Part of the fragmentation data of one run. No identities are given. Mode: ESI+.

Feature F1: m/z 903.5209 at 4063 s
902.6072:58 903.5037:100

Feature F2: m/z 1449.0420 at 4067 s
797.2275:39 850.3210:46 856.3326:39 871.4183:88 873.4777:100 874.5522:79 877.4819:35 899.5875:42 900.5013:70 1413.1893:37

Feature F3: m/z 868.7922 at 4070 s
524.4449:71 529.4573:72 651.7870:50 766.8268:43 786.9762:52 813.6763:92 826.8850:46 842.1622:92 850.7539:100 851.7919:83

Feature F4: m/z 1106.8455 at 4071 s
457.0579:39 473.5171:27 526.4159:55 544.3755:66 802.7709:41 820.6711:100 971.6600:59 1047.8120:61 1079.4497:96 1088.9250:99

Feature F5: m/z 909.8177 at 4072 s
627.5354:34 649.6532:95 650.6331:36 656.9291:36 838.9314:47 846.9280:37 881.3821:34 891.9780:100 893.0231:78 893.9216:33

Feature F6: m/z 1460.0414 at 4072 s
578.7294:30 581.8475:34 766.8534:45 849.6028:100 873.5293:50 881.5160:39 885.6112:49 1174.0051:43 1217.6370:68 1441.8234:39

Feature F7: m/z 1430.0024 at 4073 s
577.4255:15 603.5281:34 790.8413:77 826.5671:44 853.6976:63 969.9854:31 1317.6715:100 1374.5741:66 1388.4899:25 1411.4276:48

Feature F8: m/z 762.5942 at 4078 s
184.0062:100 185.0657:9

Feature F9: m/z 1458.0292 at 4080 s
579.6187:37 605.7407:54 851.6029:60 852.5865:70 853.5682:62 854.6287:58 878.9480:41 879.7101:100 880.6298:98 881.5244:46

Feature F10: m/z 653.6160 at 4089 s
199.1211:16 203.0999:20 341.3389:100 342.2806:54 343.3460:20 367.4353:29 369.2633:29 371.3564:20 635.5425:73 636.5638:18

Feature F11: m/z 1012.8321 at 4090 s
452.3823:27 521.4043:19 612.7054:25 623.4568:26 686.3469:23 787.3843:17 924.2451:32 993.5786:21 994.8372:100 995.5225:27

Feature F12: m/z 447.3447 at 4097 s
141.0761:56 149.0004:7 289.0825:100 307.1976:24 429.4547:14

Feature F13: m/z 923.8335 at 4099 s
627.5372:19 649.6662:100 650.5381:41 667.6255:8 767.6263:12 837.7686:8 853.9410:7 905.9297:53 906.6251:19 907.3126:12

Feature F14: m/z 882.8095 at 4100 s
261.7884:31 649.5862:27 651.5853:26 673.1454:27 675.9581:30 720.6941:30 821.7356:25 846.7883:42 855.1449:35 864.9910:100

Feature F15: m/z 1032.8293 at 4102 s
478.1898:17 504.4523:80 616.9286:21 749.6609:17 750.7506:34 768.6022:100 794.8254:33 848.8547:19 972.8026:52 973.9352:39

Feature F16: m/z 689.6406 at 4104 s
247.2520:20 265.1990:100 321.1482:27 333.3817:17 351.3307:30 407.4324:8 425.4035:67 615.7010:16 670.8661:8 671.7741:17

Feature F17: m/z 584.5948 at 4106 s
194.8635:11 232.1041:20 238.1832:27 278.2890:13 457.1565:23 475.4641:12 487.3627:36 518.3748:13 566.4661:100 581.0621:16

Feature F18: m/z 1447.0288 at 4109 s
576.6256:49 597.5297:46 822.9757:45 849.4333:69 850.5498:100 871.4838:86 872.3826:83 1063.2300:44 1428.2234:41 1429.2744:77

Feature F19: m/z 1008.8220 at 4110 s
478.2803:30 553.4330:20 725.5916:23 769.4414:32 770.7739:20 949.9784:20 951.8258:21 971.9393:30 989.9016:53 991.0747:100

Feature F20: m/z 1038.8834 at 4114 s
507.6782:17 836.0259:24 897.8215:27 950.9153:17 975.9390:100 978.8685:18 993.1891:16 1020.3158:59 1021.0703:87 1021.9733:33

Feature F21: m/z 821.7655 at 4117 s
184.0730:100 246.9765:16 318.2582:15 588.8642:19 628.4999:17 693.1363:17 777.8214:20 799.6013:16

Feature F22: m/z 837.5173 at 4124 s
340.0280:10 340.9910:5 445.4994:17 463.5193:38 464.5107:100 653.5605:26 761.5703:7 791.5355:17 821.3645:30

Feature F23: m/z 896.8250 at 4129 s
387.2264:50 569.4413:53 689.7643:81 713.6395:45 814.5479:66 823.9938:54 837.7383:100 840.8318:40 878.4070:77 880.1571:43

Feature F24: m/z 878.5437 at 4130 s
275.9854:5 427.2913:5 593.6965:5 603.4651:13 604.6206:100 626.4346:5 665.6713:11 727.7476:9 860.1274:17 860.8766:13

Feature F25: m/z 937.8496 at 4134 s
453.3522:18 514.6860:31 633.7848:19 685.2471:18 756.5403:32 782.1205:18 830.1835:30 902.0629:37 919.0116:19 919.9863:100

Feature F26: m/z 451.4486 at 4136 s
377.3775:20 379.3962:6 397.3855:100

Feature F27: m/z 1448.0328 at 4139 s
823.4180:75 850.5386:89 851.5800:62 871.4304:89 872.4551:94 873.4958:100 874.4218:63 899.5433:87 900.6302:91 1430.9706:75

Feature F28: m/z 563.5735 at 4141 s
471.4976:4 489.5189:23 491.4923:3 509.5396:100

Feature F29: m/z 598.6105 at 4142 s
145.1014:19 147.1918:22 161.1925:25 210.1657:19 312.3773:23 313.2790:100 314.2081:29 366.2724:19 472.7528:33 554.5112:29

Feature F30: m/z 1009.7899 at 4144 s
184.0730:100 185.0767:24 186.0778:12 189.9550:7 328.8402:6 561.9893:6 659.1631:6 818.3347:6 838.9828:7 982.1851:6

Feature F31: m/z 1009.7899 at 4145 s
681.9536:12 869.9246:30 922.1083:15 950.0785:28 950.9814:10 953.3625:13 974.0100:17 992.0975:100 993.2491:67 993.9502:9

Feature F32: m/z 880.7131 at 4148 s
278.9929:33 790.6274:35 793.3888:48 794.4966:66 808.7373:37 831.8032:39 862.1455:76 862.9006:100 863.9941:44 871.8522:27

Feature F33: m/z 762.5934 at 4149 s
184.0050:100 184.9844:8 621.6282:4 719.4950:4

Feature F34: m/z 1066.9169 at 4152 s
550.9734:19 933.6851:16 979.1144:20 1005.1008:14 1007.8680:19 1009.0251:24 1018.7078:16 1021.1421:12 1048.8998:100 1050.1348:51

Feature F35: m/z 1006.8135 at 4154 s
264.2518:50 265.3123:45 586.6993:30 587.6499:24 588.7993:50 606.3802:100 607.5233:71 946.9430:55 988.1030:88 989.0951:86

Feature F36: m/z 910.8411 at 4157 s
429.2490:35 599.3475:44 626.4661:43 658.3955:60 725.8801:48 869.0551:36 870.9247:53 881.8018:43 892.0422:100 893.6635:100

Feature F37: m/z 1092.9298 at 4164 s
637.8486:18 658.9175:19 679.6804:28 889.8759:24 950.8854:40 951.8376:30 1033.1707:19 1047.1566:17 1074.9855:100 1075.8145:42

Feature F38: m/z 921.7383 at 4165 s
311.2527:10 312.3792:8 479.5777:6 480.5174:11 575.5242:53 576.6262:100 600.6241:10 622.5529:10 886.8124:7 904.9231:54

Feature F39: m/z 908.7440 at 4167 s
471.4600:6 553.5840:6 648.6693:6 656.2876:4 674.5099:8 743.0171:3 849.3612:7 890.9197:32 894.7173:3 908.7335:100

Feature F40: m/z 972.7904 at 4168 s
339.2859:15 625.5815:41 626.5722:98 627.6116:98 649.5868:15 650.5865:50 651.5597:43 673.5519:15 954.8450:19 955.8345:100

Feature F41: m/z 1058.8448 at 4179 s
264.2056:53 612.6367:100 614.6318:20 630.6446:25 710.7437:4 875.6724:6 925.8375:14 999.8903:16 1041.0148:4 1058.8340:45

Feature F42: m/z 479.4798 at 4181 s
387.4650:3 405.4021:19 407.4208:6 425.4615:100

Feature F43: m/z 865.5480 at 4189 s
444.3636:19 496.2686:44 586.6013:19 668.8720:22 719.5436:34 729.8772:32 783.7529:28 828.2822:36 847.7278:100 848.3315:23

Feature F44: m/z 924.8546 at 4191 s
597.4874:11 599.5967:4 621.5368:100 622.5187:20 645.5576:5 669.6243:41 670.5485:9

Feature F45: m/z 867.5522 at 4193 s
340.0165:13 474.5294:23 491.5112:97 492.5610:67 493.5979:100 782.6368:80 807.5256:14 808.5068:25 850.0195:16 850.6844:39

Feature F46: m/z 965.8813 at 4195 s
348.3833:3 485.4768:3 636.7137:3 655.5054:5 656.4250:3 657.5452:13 919.8071:3 937.3463:3 947.8610:13 965.8920:100

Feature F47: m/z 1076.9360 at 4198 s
264.1999:10 267.2179:6 411.3250:12 429.2893:31 602.7439:9 618.6606:5 630.6614:100 632.7299:9 648.6316:36 1059.0551:7

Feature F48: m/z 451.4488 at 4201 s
167.0548:3 359.2887:4 361.4398:5 377.3086:16 379.2398:6 397.3860:100 398.4413:6

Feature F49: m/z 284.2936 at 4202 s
102.0555:5 116.1093:11 163.1641:12 177.0542:6 212.1832:10 229.0411:9 241.1939:6 266.2509:100 267.1892:21 282.2921:9

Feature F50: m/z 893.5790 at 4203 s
387.0069:32 565.6172:35 579.8096:58 611.7385:31 669.7175:36 697.1605:32 833.9701:30 875.3862:100 876.0294:54 877.8097:55

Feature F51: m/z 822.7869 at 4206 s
109.1006:62 184.0734:100 316.9916:53 479.4536:65 485.3576:64 551.4839:93 588.5609:60 601.5499:59 643.0058:58 654.3077:58

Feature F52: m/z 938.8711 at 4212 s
431.0740:32 630.4706:44 666.4304:40 686.4376:34 839.2438:35 879.8591:43 919.7552:99 920.9391:100 921.8025:49 937.3086:31

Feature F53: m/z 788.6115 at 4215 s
183.9877:100 603.5902:7 647.5762:8 745.5719:5 770.9026:8

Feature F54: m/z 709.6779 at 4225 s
135.1148:9 184.0707:9 264.2708:9 495.2636:26 496.2676:67 551.3259:28 552.3304:100 582.6810:10 608.3922:54 664.4538:10

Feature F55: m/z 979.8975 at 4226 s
649.6481:35 650.5717:100 651.5895:47 673.6500:15 674.6515:36 675.6402:27 676.6696:11 693.6769:21 694.5305:70 695.5325:34

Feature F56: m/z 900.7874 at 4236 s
577.6069:31 578.6130:100 579.5649:91 600.6023:13 601.5659:13 626.5605:14 627.5796:18 865.9177:6 883.0437:11 883.8132:98

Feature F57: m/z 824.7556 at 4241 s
524.5565:37 525.4895:40 550.5551:87 551.5502:95 552.6066:55 553.5420:44 578.6627:19 579.6146:31 807.8152:30 824.7512:100

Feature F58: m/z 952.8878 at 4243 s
627.6929:4 629.6260:3 649.5425:100 669.5504:52 935.7367:13

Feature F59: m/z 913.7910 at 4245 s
376.4474:31 657.4137:100 706.9030:30 729.7073:28 758.0486:39 780.0363:26 832.9415:41 879.7769:22 894.9696:50 907.7207:38

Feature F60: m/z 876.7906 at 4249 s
576.5386:56 577.5504:80 578.5330:49 579.5655:59 602.5403:45 603.5605:57 604.5157:18 605.6290:21 621.5017:22 859.8079:100

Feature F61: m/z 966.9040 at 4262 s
415.2455:29 683.5408:22 684.4872:31 686.4543:25 709.5067:31 710.4056:100 879.6930:32 948.1144:30 948.8231:70 949.9481:22

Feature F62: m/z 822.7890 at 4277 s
129.1320:23 184.0732:100 185.8982:24 192.8196:22 265.9518:23 288.9128:25 439.1377:21 470.7015:27 494.9977:25 549.4922:53

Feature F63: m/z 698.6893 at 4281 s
283.2276:57 284.2207:62 312.2459:40 424.4042:45 425.3992:47 452.4639:92 453.5293:100 480.5071:65 481.5186:85 680.6047:35

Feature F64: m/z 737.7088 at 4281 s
125.0000:3 184.0728:100 185.0766:37 186.0772:34

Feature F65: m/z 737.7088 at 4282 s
184.0448:51 185.0539:20 186.0148:10 617.5797:8 639.9506:11 643.1727:11 702.6083:21 719.5466:48 720.6475:14 737.7046:100

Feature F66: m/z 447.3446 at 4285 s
99.1178:11 141.1696:55 289.1198:100 307.3045:20 389.2251:3 429.4053:20 431.1699:6

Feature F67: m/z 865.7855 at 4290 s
319.3594:70 456.4417:56 508.5565:61 526.6873:63 536.5319:100 537.5566:59 571.5579:95 581.4879:62 609.6555:51 850.0044:54

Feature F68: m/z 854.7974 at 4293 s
551.6310:8 553.6328:10 554.5406:12 555.6241:10 573.5410:55 577.5592:11 579.5948:16 580.5726:14 581.5533:15 599.5482:100

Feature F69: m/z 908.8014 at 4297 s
599.6219:10 600.5328:12 603.6127:12 623.4973:17 624.6703:12 625.6230:87 626.5775:100 627.6155:20 651.5352:16 652.5928:14

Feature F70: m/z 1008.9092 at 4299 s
451.4891:42 479.5172:100 493.5440:51 507.5099:73 567.5623:75 595.4926:60 819.8594:42 833.8308:39 875.8196:52 991.1346:57

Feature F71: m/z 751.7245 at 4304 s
266.2774:6 361.3011:26 364.2598:77 389.3400:40 390.3527:9 392.3296:100 692.5592:5 693.6628:7 709.5446:17 734.6823:42

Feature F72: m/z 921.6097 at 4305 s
616.6014:53 636.4508:94 637.5094:41 649.6434:38 650.5815:93 665.3625:42 835.5758:33 861.7372:39 903.0325:58 903.9614:100

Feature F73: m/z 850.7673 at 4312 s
454.5222:1 537.7238:1 577.5718:2 593.5520:1 667.5461:1 790.9448:2 828.7328:1 832.6432:2 833.8212:2 850.7629:100

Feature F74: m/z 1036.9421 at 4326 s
423.4031:44 451.4483:83 479.4685:100 595.4703:72 623.6749:84 651.4777:62 819.8041:47 833.7675:62 847.8752:49 875.8118:61

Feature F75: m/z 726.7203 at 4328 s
264.2672:57 284.2660:56 311.2935:60 312.2966:100 340.3277:66 363.2877:84 452.4514:65 453.4550:78 480.4888:69 481.4869:69

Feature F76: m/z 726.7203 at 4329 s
283.2749:46 284.3055:45 311.2056:43 312.2639:62 340.3971:46 452.4474:100 453.4419:97 480.4924:92 481.5018:97 726.7206:41

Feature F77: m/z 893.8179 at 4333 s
381.3312:25 423.1476:47 453.4391:48 466.4494:26 635.9374:25 711.3970:34 797.2814:25 835.7684:26 877.3687:38 878.0419:100

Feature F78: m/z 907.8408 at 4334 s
578.6521:18 579.5491:23 580.5824:19 604.5903:22 605.5593:45 606.5920:63 607.5983:100 608.5870:72 634.6565:17 890.9012:32

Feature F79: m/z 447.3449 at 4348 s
85.0905:14 99.0916:15 141.1661:63 149.1007:8 288.1464:8 289.1261:100 289.7985:3 307.2406:30 308.2823:3 429.3377:12

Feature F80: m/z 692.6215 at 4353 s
422.7076:22 505.2622:29 577.6033:18 633.6689:38 656.5778:27 657.6276:23 674.9088:39 675.7771:100 676.7061:31 685.1539:33

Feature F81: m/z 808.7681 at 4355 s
184.0687:100 439.2255:14 440.2603:14 625.6677:8 628.8964:29 646.8267:14 710.5824:8 749.6031:92 790.6761:9 791.6868:7

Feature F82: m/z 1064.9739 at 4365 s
609.6128:9 623.5583:9 852.2051:12 867.0668:9 885.2098:9 940.1763:11 982.3325:12 1018.0435:19 1047.1895:100 1048.0417:10

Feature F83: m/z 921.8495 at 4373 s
311.2121:43 535.5317:24 593.6074:26 637.6421:40 664.6415:21 665.6139:51 838.9819:34 861.7389:36 903.9004:100 904.9830:29

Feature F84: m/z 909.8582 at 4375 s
580.6176:62 581.5233:45 606.7090:56 607.7455:68 608.6223:90 609.6072:100 635.6418:49 636.7349:38 892.0337:78 892.8162:86

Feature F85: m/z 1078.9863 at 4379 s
493.5956:15 637.7905:14 781.6937:23 943.8761:33 945.6788:15 987.3156:24 1019.7122:34 1033.1160:13 1047.1617:12 1061.2052:100

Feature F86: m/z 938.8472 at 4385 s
460.3037:14 517.4843:14 593.5939:100 625.6343:17 626.6147:18 656.7933:26 681.9022:16 920.1790:18 921.2108:64 921.9602:80

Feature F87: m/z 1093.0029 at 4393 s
349.1758:56 528.5835:56 600.6488:70 713.6803:92 875.5627:56 1032.9227:100 1034.3828:98 1056.8943:64 1066.1790:66 1075.2899:73

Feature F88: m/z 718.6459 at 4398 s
574.8732:37 621.8804:29 659.1345:38 661.8015:23 663.7384:60 664.8413:45 677.1295:25 683.7150:26 699.8940:48 700.8534:100

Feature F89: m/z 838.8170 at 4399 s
184.0362:75 565.7208:64 653.5356:91 658.7222:91 761.3945:55 779.6873:64 780.8516:27 791.6473:68 808.0817:26 820.7336:100

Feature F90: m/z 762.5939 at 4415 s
183.9870:100 184.9630:11 577.5718:4 744.7122:4 745.6630:5

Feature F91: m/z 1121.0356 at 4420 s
707.6641:25 882.6940:31 890.2141:27 1064.2114:46 1077.2795:100 1078.4476:43 1083.4583:25 1085.5530:27 1103.1655:27 1104.1567:93

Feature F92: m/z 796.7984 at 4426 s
381.4090:8 382.4212:10 410.4863:10 424.4761:9 480.5624:13 481.5852:16 509.5575:8 616.7267:10 655.5942:100 753.5492:8

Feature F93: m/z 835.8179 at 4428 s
184.0300:100 185.0473:31 452.4265:16 647.4681:20 650.5541:18 673.1493:14 761.9363:11 775.6903:22 787.7297:10 817.6937:70

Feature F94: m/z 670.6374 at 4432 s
296.3296:18 305.3098:17 312.2943:19 596.6036:24 612.0873:30 635.2317:38 638.7039:18 652.5958:100 653.3080:50 661.6958:33

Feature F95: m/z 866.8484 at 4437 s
565.7217:18 681.3385:27 683.5621:100 684.5359:16 782.7765:27 793.4681:12 807.3966:29 808.2592:21 848.4702:40 849.1466:25

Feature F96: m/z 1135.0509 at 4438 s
484.3244:23 809.6121:16 819.9335:46 1075.9835:28 1079.0159:100 1093.3745:20 1095.3710:15 1103.0859:16 1117.1903:39 1118.4438:52

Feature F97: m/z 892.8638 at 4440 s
619.5729:20 709.3777:17 710.6593:22 757.3984:20 833.5558:37 834.5172:23 854.6808:100 856.7468:32 874.5697:48 875.6033:16

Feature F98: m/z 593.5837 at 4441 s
309.3409:82 310.3676:24 327.3617:40 534.1643:15 535.3680:15 563.6182:70 575.6395:100 576.4672:35 577.2932:22 593.5811:37

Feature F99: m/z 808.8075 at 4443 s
367.3267:39 395.4754:51 396.3896:47 423.4007:97 424.4231:100 451.4003:69 452.4759:83 479.4240:59 480.4868:81 508.5437:34

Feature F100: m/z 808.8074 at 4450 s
184.0313:21 339.3795:41 367.4015:46 395.4417:27 423.4380:63 451.5083:56 479.6862:100 535.7884:28 628.7502:18 749.6667:27

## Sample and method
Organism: Mus musculus
Instrument: LTQ Orbitrap Velos
Study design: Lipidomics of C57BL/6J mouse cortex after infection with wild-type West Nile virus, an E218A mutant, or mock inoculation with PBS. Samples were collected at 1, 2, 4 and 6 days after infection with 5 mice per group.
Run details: method: LC-MS/MS lipidomics, positive mode, C18 150 mm; extract: MPLEx chloroform/methanol, lipid phase; strain: C57BL/6J; time: 2 days; treatment: mock (PBS); material: brain cortex
Dataset: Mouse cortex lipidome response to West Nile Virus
